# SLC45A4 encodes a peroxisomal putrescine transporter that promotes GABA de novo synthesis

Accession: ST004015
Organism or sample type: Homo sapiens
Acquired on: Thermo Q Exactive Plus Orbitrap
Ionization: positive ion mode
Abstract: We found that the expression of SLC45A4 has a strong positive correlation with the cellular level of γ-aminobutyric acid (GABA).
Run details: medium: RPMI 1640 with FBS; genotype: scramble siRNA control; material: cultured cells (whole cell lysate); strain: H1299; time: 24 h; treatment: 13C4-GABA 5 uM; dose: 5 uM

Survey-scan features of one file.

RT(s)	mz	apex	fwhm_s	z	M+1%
175	282.932	7.2e4	47	-	-
175	116.986	4.1e4	55	-	-
175	197.992	4.1e4	51	-	-
175	168.025	4.1e4	50	-	-
175	191.022	3.6e4	10	-	-
175	167.055	5.4e4	60	-	-
176	137.046	7.4e4	8	-	-
178	142.976	3.5e4	52	-	-
178	279.919	8.8e4	52	-	-
178	396.932	3.7e4	37	-	-
179	279.969	4.8e4	42	-	-
179	114.066	2.2e5	10	-	-
180	116.107	1.3e5	11	-	-
180	239.018	9.8e4	53	-	-
181	341.991	4.1e4	53	-	-
182	177.007	5.1e4	59	-	-
182	168.052	4.0e4	61	-	-
182	296.206	3.8e4	195	-	-
182	340.021	3.2e4	33	-	-
182	281.029	1.0e5	55	-	-
183	213.970	5.0e4	55	-	-
183	323.039	1.2e5	63	-	-
183	139.050	6.1e4	14	-	-
184	238.943	6.8e4	45	-	-
184	282.894	3.3e4	37	-	-
184	225.029	1.7e5	55	-	-
184	213.159	5.1e4	260	-	-
184	324.216	3.3e4	38	-	-
185	238.937	5.4e4	3	-	-
185	262.164	3.5e4	56	-	-
185	111.055	3.1e4	35	-	-
185	314.923	3.6e4	2	-	-
185	355.949	3.3e4	2	-	-
185	256.984	6.2e4	3	-	-
186	199.957	7.3e4	4	-	-
186	331.905	4.3e4	3	-	-
186	197.960	2.1e5	4	-	-
186	298.995	1.0e5	4	-	-
186	238.987	4.9e4	4	-	-
187	231.874	9.4e4	3	-	-
187	233.871	8.3e4	4	-	-
187	273.946	7.6e4	4	-	-
187	316.969	5.4e4	4	-	-
187	192.845	5.1e4	3	-	-
187	274.951	4.9e4	4	-	-
187	190.848	4.9e4	3	-	-
187	256.909	4.0e4	5	-	-
187	307.860	3.9e4	3	-	-
187	235.868	3.2e4	2	-	-
187	214.942	2.3e5	5	-	-
187	173.916	2.1e5	5	-	-
187	314.972	1.9e5	4	-	-
187	175.913	1.4e5	5	-	-
187	326.839	7.0e4	3	-	-
187	297.935	6.8e4	4	-	-
187	147.080	6.6e4	201	-	-
187	268.880	6.3e4	4	-	-
187	309.857	4.2e4	2	-	-
187	127.073	3.8e4	6	-	-
187	328.836	3.7e4	2	-	-
187	153.090	3.6e4	7	-	-
187	222.112	3.5e4	7	-	-
187	358.200	3.3e4	29	-	-
188	290.928	1.6e5	3	1	24
188	216.939	1.5e5	5	-	-
188	80.948	1.1e5	6	-	-
188	198.965	7.6e4	5	-	-
188	200.962	5.6e4	5	-	-
188	310.862	5.6e4	3	-	-
188	324.842	4.7e4	3	-	-
188	229.198	4.2e4	61	-	-
188	266.884	6.0e4	3	-	-
188	82.945	4.0e4	5	-	-
188	252.903	3.9e4	4	-	-
188	308.865	3.7e4	4	-	-
188	720.017	3.6e4	4	-	-
188	276.948	3.4e4	3	-	-
188	312.859	3.2e4	3	-	-
188	209.987	2.5e5	39	-	-
188	170.957	1.7e5	41	-	-
188	716.023	3.8e4	5	-	-
188	250.906	3.7e4	4	-	-
188	718.020	3.7e4	6	-	-
189	168.960	2.6e5	40	-	-
189	115.957	1.6e5	40	-	-
189	194.009	1.3e5	38	-	-
189	247.092	3.4e4	5	-	-
190	213.981	3.2e4	37	-	-
191	186.971	5.1e4	36	-	-
191	246.169	1.8e5	17	-	-
192	121.148	6.6e4	8	-	-
192	174.994	1.3e5	38	-	-
194	710.069	4.8e4	15	-	-
195	283.049	4.4e4	17	-	-
195	551.060	3.2e4	17	-	-
195	395.047	3.2e4	13	-	-
195	707.074	1.2e5	16	-	-
195	712.066	1.0e5	15	-	-
195	342.043	1.0e5	15	-	-
195	446.053	7.8e4	13	-	-
195	552.059	5.2e4	14	-	-
195	287.043	4.6e4	20	-	-
196	338.049	2.8e5	17	-	-
196	177.043	7.3e4	21	-	-
196	285.046	7.2e4	18	-	-
196	721.053	7.0e4	14	-	-
196	554.056	4.4e4	16	-	-
196	340.046	2.2e5	16	-	-
196	336.052	1.5e5	16	-	-
196	393.050	6.0e4	12	-	-
196	154.645	4.3e4	19	-	-
196	499.055	3.7e4	15	-	-
197	553.058	4.4e4	18	-	-
197	444.056	6.8e4	13	-	-
197	179.040	6.9e4	18	-	-
197	448.050	4.8e4	12	-	-
197	259.103	4.0e4	12	-	-
198	391.053	6.1e4	13	-	-
198	501.052	3.3e4	9	-	-
204	112.051	3.7e4	17	-	-
206	188.968	3.3e4	35	-	-
206	172.991	3.2e4	29	-	-
207	133.101	3.2e4	76	-	-
208	132.984	6.2e4	39	-	-
208	176.991	4.1e4	36	-	-
209	124.039	3.5e4	18	-	-
210	152.983	8.1e4	40	-	-
210	196.007	1.0e5	37	-	-
210	154.980	6.6e4	28	-	-
211	240.144	3.3e4	69	-	-
212	200.008	1.9e5	37	-	-
212	174.010	4.9e4	39	-	-
213	215.983	4.5e4	41	-	-
213	117.955	5.2e4	40	-	-
213	174.957	5.0e4	45	-	-
213	158.096	4.4e4	170	-	-
214	211.984	1.8e5	39	-	-
214	718.020	4.0e4	15	-	-
214	293.930	3.3e4	16	-	-
214	266.884	5.3e4	15	-	-
214	720.017	3.4e4	16	-	-
214	158.981	2.8e5	41	-	-
214	273.167	6.8e4	40	-	-
215	716.023	3.5e4	18	-	-
216	82.945	3.4e4	27	-	-
217	80.948	8.6e4	27	-	-
217	152.057	6.8e4	6	-	-
217	170.117	5.8e4	237	-	-
217	252.903	4.3e4	16	-	-
217	276.948	3.9e4	20	-	-
217	223.898	3.8e4	22	-	-
217	172.955	3.4e4	37	-	-
217	250.906	3.4e4	17	-	-
217	198.965	6.2e4	24	-	-
217	268.880	5.6e4	15	-	-
217	216.945	5.6e4	17	-	-
217	200.962	5.4e4	22	-	-
217	310.862	4.8e4	16	-	-
217	206.965	4.3e4	22	-	-
217	128.933	3.4e4	10	-	-
217	204.968	1.1e5	27	-	-
217	245.995	5.9e4	27	-	-
217	218.942	4.0e4	20	-	-
217	262.927	3.5e4	21	-	-
218	188.070	1.3e5	14	-	-
218	221.900	5.1e4	21	-	-
218	338.341	1.7e5	25	1	24
218	292.925	9.0e4	16	-	-
218	274.951	4.8e4	19	-	-
219	198.185	5.6e4	129	-	-
219	229.199	4.8e4	111	-	-
219	173.128	3.7e4	32	-	-
219	324.842	3.6e4	12	-	-
219	158.084	3.5e4	6	-	-
219	308.865	3.5e4	10	-	-
219	300.992	3.2e4	26	-	-
219	226.180	2.2e5	118	1	14
219	290.928	1.4e5	15	-	-
219	175.913	1.2e5	21	-	-
219	333.152	5.5e4	128	-	-
220	244.190	1.4e5	121	-	-
220	358.200	4.3e4	44	-	-
220	157.076	4.0e4	9	-	-
220	532.160	3.6e4	25	-	-
220	307.860	3.4e4	15	-	-
220	173.916	1.8e5	23	-	-
220	209.153	4.1e4	114	-	-
220	303.065	3.7e4	12	-	-
220	194.153	3.4e4	33	-	-
220	309.857	3.3e4	13	-	-
220	206.100	5.3e4	13	-	-
220	326.839	5.0e4	12	-	-
220	401.206	4.0e4	30	-	-
221	214.942	2.0e5	23	-	-
221	216.939	1.3e5	22	-	-
221	419.315	7.7e4	66	-	-
221	231.874	6.1e4	17	-	-
222	273.946	7.1e4	22	-	-
222	190.848	3.8e4	23	-	-
222	192.845	3.6e4	18	-	-
